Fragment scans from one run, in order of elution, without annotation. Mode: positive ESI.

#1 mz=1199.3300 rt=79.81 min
<peakList>
<p productMz="407.421" y="217"/>
<p productMz="623.914" y="155"/>
<p productMz="706.846" y="162"/>
<p productMz="789.599" y="201"/>
<p productMz="808.784" y="148"/>
<p productMz="816.354" y="183"/>
<p productMz="827.075" y="163"/>
<p productMz="848.875" y="311"/>
<p productMz="869.903" y="264"/>
<p productMz="896.697" y="150"/>
<p productMz="921.707" y="209"/>
<p productMz="953.029" y="184"/>
<p productMz="965.004" y="237"/>
<p productMz="1100.339" y="148"/>
<p productMz="1111.157" y="314"/>
<p productMz="1139.243" y="268"/>
<p productMz="1140.076" y="189"/>
<p productMz="1157.636" y="308"/>
<p productMz="1168.074" y="266"/>
<p productMz="1181.310" y="999"/>
<p productMz="1182.452" y="559"/>
<p productMz="1197.680" y="237"/>
</peakList>

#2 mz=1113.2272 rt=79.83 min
<peakList>
<p productMz="310.306" y="161"/>
<p productMz="491.529" y="226"/>
<p productMz="536.419" y="210"/>
<p productMz="628.486" y="143"/>
<p productMz="704.054" y="139"/>
<p productMz="744.873" y="143"/>
<p productMz="761.818" y="203"/>
<p productMz="776.804" y="151"/>
<p productMz="858.831" y="150"/>
<p productMz="870.795" y="183"/>
<p productMz="900.001" y="198"/>
<p productMz="904.855" y="260"/>
<p productMz="912.921" y="237"/>
<p productMz="997.094" y="320"/>
<p productMz="1011.313" y="163"/>
<p productMz="1015.155" y="203"/>
<p productMz="1040.910" y="242"/>
<p productMz="1070.106" y="215"/>
<p productMz="1083.705" y="205"/>
<p productMz="1095.203" y="937"/>
<p productMz="1096.252" y="999"/>
<p productMz="1097.241" y="206"/>
</peakList>

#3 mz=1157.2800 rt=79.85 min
<peakList>
<p productMz="619.885" y="223"/>
<p productMz="689.763" y="165"/>
<p productMz="751.264" y="172"/>
<p productMz="829.434" y="213"/>
<p productMz="835.931" y="333"/>
<p productMz="837.941" y="264"/>
<p productMz="868.879" y="179"/>
<p productMz="901.661" y="218"/>
<p productMz="946.184" y="254"/>
<p productMz="1021.886" y="224"/>
<p productMz="1043.038" y="203"/>
<p productMz="1069.105" y="193"/>
<p productMz="1070.845" y="180"/>
<p productMz="1086.367" y="185"/>
<p productMz="1097.300" y="666"/>
<p productMz="1099.412" y="208"/>
<p productMz="1100.285" y="171"/>
<p productMz="1114.312" y="191"/>
<p productMz="1130.868" y="173"/>
<p productMz="1139.472" y="999"/>
<p productMz="1140.302" y="308"/>
<p productMz="1141.550" y="234"/>
</peakList>

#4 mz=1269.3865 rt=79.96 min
<peakList>
<p productMz="580.834" y="32"/>
<p productMz="582.509" y="50"/>
<p productMz="681.926" y="31"/>
<p productMz="694.546" y="41"/>
<p productMz="816.769" y="65"/>
<p productMz="847.271" y="35"/>
<p productMz="922.931" y="47"/>
<p productMz="985.349" y="30"/>
<p productMz="1052.155" y="64"/>
<p productMz="1080.412" y="67"/>
<p productMz="1084.214" y="41"/>
<p productMz="1096.290" y="32"/>
<p productMz="1108.294" y="32"/>
<p productMz="1110.324" y="45"/>
<p productMz="1138.057" y="46"/>
<p productMz="1150.558" y="46"/>
<p productMz="1160.408" y="46"/>
<p productMz="1164.129" y="47"/>
<p productMz="1210.329" y="141"/>
<p productMz="1252.713" y="122"/>
<p productMz="1253.569" y="999"/>
<p productMz="1261.807" y="72"/>
</peakList>

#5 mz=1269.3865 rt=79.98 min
<peakList>
<p productMz="348.342" y="36"/>
<p productMz="432.487" y="30"/>
<p productMz="664.620" y="31"/>
<p productMz="666.476" y="73"/>
<p productMz="706.492" y="38"/>
<p productMz="708.954" y="35"/>
<p productMz="720.953" y="38"/>
<p productMz="873.817" y="38"/>
<p productMz="881.985" y="34"/>
<p productMz="929.734" y="30"/>
<p productMz="936.896" y="47"/>
<p productMz="942.330" y="49"/>
<p productMz="969.449" y="60"/>
<p productMz="1000.069" y="36"/>
<p productMz="1137.317" y="80"/>
<p productMz="1185.037" y="33"/>
<p productMz="1196.039" y="42"/>
<p productMz="1209.722" y="63"/>
<p productMz="1210.480" y="89"/>
<p productMz="1226.668" y="72"/>
<p productMz="1252.318" y="999"/>
<p productMz="1253.239" y="67"/>
</peakList>

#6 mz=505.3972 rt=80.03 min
<peakList>
<p productMz="221.199" y="62"/>
<p productMz="281.086" y="123"/>
<p productMz="282.150" y="40"/>
<p productMz="283.104" y="167"/>
<p productMz="355.243" y="48"/>
<p productMz="357.278" y="38"/>
<p productMz="401.300" y="40"/>
<p productMz="416.179" y="39"/>
<p productMz="417.304" y="47"/>
<p productMz="431.277" y="69"/>
<p productMz="445.457" y="102"/>
<p productMz="446.797" y="51"/>
<p productMz="447.417" y="100"/>
<p productMz="461.328" y="73"/>
<p productMz="463.483" y="50"/>
<p productMz="469.542" y="39"/>
<p productMz="477.711" y="51"/>
<p productMz="487.443" y="901"/>
<p productMz="488.434" y="205"/>
<p productMz="489.285" y="97"/>
<p productMz="496.961" y="197"/>
<p productMz="505.396" y="999"/>
</peakList>

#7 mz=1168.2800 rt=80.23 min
<peakList>
<p productMz="473.348" y="210"/>
<p productMz="741.053" y="264"/>
<p productMz="838.215" y="145"/>
<p productMz="843.787" y="117"/>
<p productMz="853.430" y="114"/>
<p productMz="857.706" y="142"/>
<p productMz="872.866" y="109"/>
<p productMz="881.490" y="152"/>
<p productMz="886.964" y="173"/>
<p productMz="983.110" y="141"/>
<p productMz="1041.148" y="119"/>
<p productMz="1054.990" y="152"/>
<p productMz="1066.130" y="109"/>
<p productMz="1082.484" y="100"/>
<p productMz="1109.333" y="321"/>
<p productMz="1116.443" y="117"/>
<p productMz="1125.410" y="237"/>
<p productMz="1134.814" y="110"/>
<p productMz="1135.470" y="134"/>
<p productMz="1139.769" y="324"/>
<p productMz="1151.354" y="999"/>
<p productMz="1152.224" y="621"/>
</peakList>

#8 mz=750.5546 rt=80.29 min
<peakList>
<p productMz="209.245" y="74"/>
<p productMz="312.135" y="106"/>
<p productMz="361.381" y="114"/>
<p productMz="364.303" y="615"/>
<p productMz="375.403" y="77"/>
<p productMz="387.231" y="242"/>
<p productMz="390.327" y="423"/>
<p productMz="392.426" y="139"/>
<p productMz="517.756" y="75"/>
<p productMz="578.495" y="97"/>
<p productMz="609.831" y="76"/>
<p productMz="618.661" y="113"/>
<p productMz="626.760" y="247"/>
<p productMz="663.365" y="84"/>
<p productMz="690.607" y="116"/>
<p productMz="691.775" y="98"/>
<p productMz="692.729" y="150"/>
<p productMz="698.248" y="93"/>
<p productMz="707.550" y="194"/>
<p productMz="712.892" y="78"/>
<p productMz="732.760" y="999"/>
<p productMz="733.684" y="185"/>
</peakList>

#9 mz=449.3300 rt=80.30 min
<peakList>
<p productMz="83.113" y="51"/>
<p productMz="99.091" y="87"/>
<p productMz="141.111" y="350"/>
<p productMz="289.276" y="214"/>
<p productMz="290.215" y="526"/>
<p productMz="291.177" y="581"/>
<p productMz="307.265" y="116"/>
<p productMz="308.268" y="149"/>
<p productMz="309.286" y="248"/>
<p productMz="349.391" y="52"/>
<p productMz="351.408" y="69"/>
<p productMz="375.347" y="57"/>
<p productMz="389.399" y="191"/>
<p productMz="390.348" y="63"/>
<p productMz="391.363" y="232"/>
<p productMz="403.442" y="58"/>
<p productMz="405.368" y="89"/>
<p productMz="413.383" y="168"/>
<p productMz="431.408" y="999"/>
<p productMz="432.366" y="103"/>
<p productMz="433.233" y="174"/>
<p productMz="440.654" y="88"/>
</peakList>

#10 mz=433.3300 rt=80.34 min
<peakList>
<p productMz="99.053" y="30"/>
<p productMz="127.055" y="139"/>
<p productMz="140.990" y="130"/>
<p productMz="148.947" y="44"/>
<p productMz="154.118" y="23"/>
<p productMz="208.939" y="70"/>
<p productMz="210.928" y="107"/>
<p productMz="275.176" y="217"/>
<p productMz="285.014" y="24"/>
<p productMz="289.201" y="212"/>
<p productMz="293.224" y="64"/>
<p productMz="307.234" y="40"/>
<p productMz="318.935" y="118"/>
<p productMz="320.909" y="999"/>
<p productMz="321.882" y="77"/>
<p productMz="322.940" y="686"/>
<p productMz="324.021" y="46"/>
<p productMz="345.258" y="22"/>
<p productMz="373.343" y="55"/>
<p productMz="375.276" y="53"/>
<p productMz="415.368" y="195"/>
<p productMz="416.287" y="140"/>
</peakList>

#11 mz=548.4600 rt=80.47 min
<peakList>
<p productMz="90.982" y="557"/>
<p productMz="92.124" y="460"/>
<p productMz="97.127" y="391"/>
<p productMz="106.885" y="544"/>
<p productMz="123.081" y="505"/>
<p productMz="133.086" y="999"/>
<p productMz="166.039" y="451"/>
<p productMz="221.103" y="421"/>
<p productMz="268.961" y="437"/>
<p productMz="302.284" y="464"/>
<p productMz="305.138" y="741"/>
<p productMz="371.721" y="463"/>
<p productMz="390.462" y="415"/>
<p productMz="415.351" y="450"/>
<p productMz="418.807" y="412"/>
</peakList>

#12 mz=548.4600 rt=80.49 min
<peakList>
<p productMz="305.210" y="62"/>
<p productMz="341.305" y="64"/>
<p productMz="362.279" y="51"/>
<p productMz="380.313" y="78"/>
<p productMz="418.421" y="70"/>
<p productMz="433.350" y="53"/>
<p productMz="447.416" y="73"/>
<p productMz="463.318" y="126"/>
<p productMz="471.359" y="157"/>
<p productMz="475.470" y="516"/>
<p productMz="486.375" y="53"/>
<p productMz="488.366" y="261"/>
<p productMz="489.455" y="165"/>
<p productMz="490.453" y="153"/>
<p productMz="505.321" y="67"/>
<p productMz="512.676" y="118"/>
<p productMz="513.515" y="117"/>
<p productMz="529.889" y="180"/>
<p productMz="530.555" y="999"/>
<p productMz="531.458" y="658"/>
<p productMz="532.186" y="119"/>
<p productMz="540.591" y="51"/>
</peakList>

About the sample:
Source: Homo sapiens
Instrument: LTQ Orbitrap Velos
Method: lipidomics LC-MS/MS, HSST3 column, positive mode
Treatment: icMERS-CoV infection
Material: primary lung fibroblasts
Time: 12 h
Dataset: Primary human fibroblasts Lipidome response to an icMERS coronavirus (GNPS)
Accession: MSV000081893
